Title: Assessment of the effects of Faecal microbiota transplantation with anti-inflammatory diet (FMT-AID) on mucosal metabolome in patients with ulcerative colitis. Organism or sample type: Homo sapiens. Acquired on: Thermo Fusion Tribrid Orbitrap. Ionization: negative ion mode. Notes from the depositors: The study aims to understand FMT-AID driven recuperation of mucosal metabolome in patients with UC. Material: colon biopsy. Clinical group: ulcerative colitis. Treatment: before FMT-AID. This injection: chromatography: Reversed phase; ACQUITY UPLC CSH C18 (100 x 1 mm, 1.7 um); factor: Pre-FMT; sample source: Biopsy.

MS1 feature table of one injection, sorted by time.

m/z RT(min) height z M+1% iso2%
65.2362 4.16 2.3e4 - - -
465.5601 4.16 2.1e4 - - -
446.1894 4.16 1.9e4 - - -
295.0937 4.16 1.6e4 - - -
302.1359 4.16 1.1e4 - - -
306.0581 4.16 1.1e4 - - -
137.0355 4.16 9.9e3 - - -
142.9288 4.16 7.8e3 - - -
332.1466 4.16 7.4e3 - - -
320.0735 4.19 1.3e5 1 11 -
293.0548 4.19 8.8e4 - - -
231.0446 4.19 4.0e4 - - -
295.0518 4.19 3.2e4 - - -
427.2312 4.19 1.7e4 - - -
296.1003 4.22 6.1e4 - - -
351.1312 4.22 2.8e4 - - -
216.0514 4.22 2.0e4 - - -
552.2062 4.22 1.9e4 - - -
376.0864 4.22 9.1e3 - - -
472.9697 4.22 8.6e3 - - -
91.0129 4.25 4.7e4 - - -
457.2056 4.25 3.5e4 - - -
90.9934 4.25 3.1e4 - - -
188.0564 4.25 3.0e4 - - -
651.3111 4.25 1.9e4 - - -
609.2280 4.25 1.2e4 - - -
365.1832 4.25 1.1e4 - - -
211.0976 4.25 9.7e3 - - -
242.1763 4.25 9.4e3 - - -
115.0206 4.25 9.0e3 - - -
379.9901 4.25 8.8e3 - - -
623.2436 4.25 8.8e3 - - -
355.1626 4.25 7.8e3 - - -
172.0614 4.25 7.5e3 - - -
414.1997 4.27 3.3e4 - - -
433.1231 4.27 3.1e4 - - -
565.0481 4.27 2.7e4 - - -
460.2415 4.27 2.5e4 - - -
205.0354 4.27 2.4e4 - - -
422.9874 4.27 2.3e4 - - -
376.9818 4.27 1.7e4 - - -
417.1015 4.27 1.7e4 - - -
358.9767 4.27 1.6e4 - - -
175.0611 4.27 1.1e4 - - -
265.1196 4.27 1.0e4 - - -
141.0556 4.27 9.5e3 - - -
116.9422 4.27 8.4e3 - - -
277.0865 4.30 1.3e5 - - -
354.1057 4.30 6.2e4 1 15 -
279.0988 4.30 4.8e4 - - -
217.1194 4.30 3.2e4 - - -
404.9822 4.30 2.6e4 - - -
138.9874 4.30 2.3e4 - - -
696.2600 4.30 1.8e4 - - -
313.9980 4.30 1.5e4 - - -
656.3267 4.30 1.5e4 - - -
639.2386 4.30 1.4e4 - - -
299.0684 4.30 1.4e4 - - -
328.0454 4.30 1.1e4 - - -
418.1947 4.30 1.1e4 - - -
574.1311 4.30 8.7e3 - - -
213.1245 4.33 4.7e4 - - -
310.0022 4.33 4.2e4 - - -
430.0046 4.33 3.1e4 - - -
360.0717 4.33 2.8e4 - - -
337.0445 4.33 2.5e4 - - -
272.1254 4.33 2.4e4 - - -
446.1418 4.33 2.3e4 - - -
265.0045 4.33 2.0e4 - - -
192.0527 4.33 1.9e4 - - -
312.0727 4.33 1.9e4 - - -
249.0492 4.33 1.9e4 - - -
496.0555 4.33 1.8e4 - - -
314.0884 4.33 1.6e4 - - -
261.0553 4.33 1.4e4 - - -
357.1782 4.33 1.2e4 - - -
753.2815 4.33 1.2e4 - - -
187.0612 4.33 1.1e4 - - -
260.0597 4.33 1.1e4 - - -
306.9990 4.33 1.0e4 - - -
244.1304 4.36 1.2e5 - - -
362.0173 4.36 9.9e4 1 14 -
300.0467 4.36 8.0e4 1 12 -
223.0725 4.36 7.8e4 - - -
616.0914 4.36 6.4e4 - - -
431.0760 4.36 5.6e4 - - -
712.2207 4.36 5.1e4 1 46 -
263.9971 4.36 4.9e4 - - -
85.0293 4.36 4.8e4 - - -
90.9940 4.36 4.8e4 - - -
445.1200 4.36 4.4e4 - - -
351.0560 4.36 3.8e4 - - -
312.0025 4.36 3.6e4 - - -
197.0585 4.36 3.5e4 - - -
542.0609 4.36 3.2e4 - - -
564.1935 4.36 3.0e4 - - -
246.9943 4.36 2.8e4 - - -
220.0072 4.36 2.6e4 - - -
318.0101 4.36 2.6e4 - - -
300.1819 4.36 2.6e4 - - -
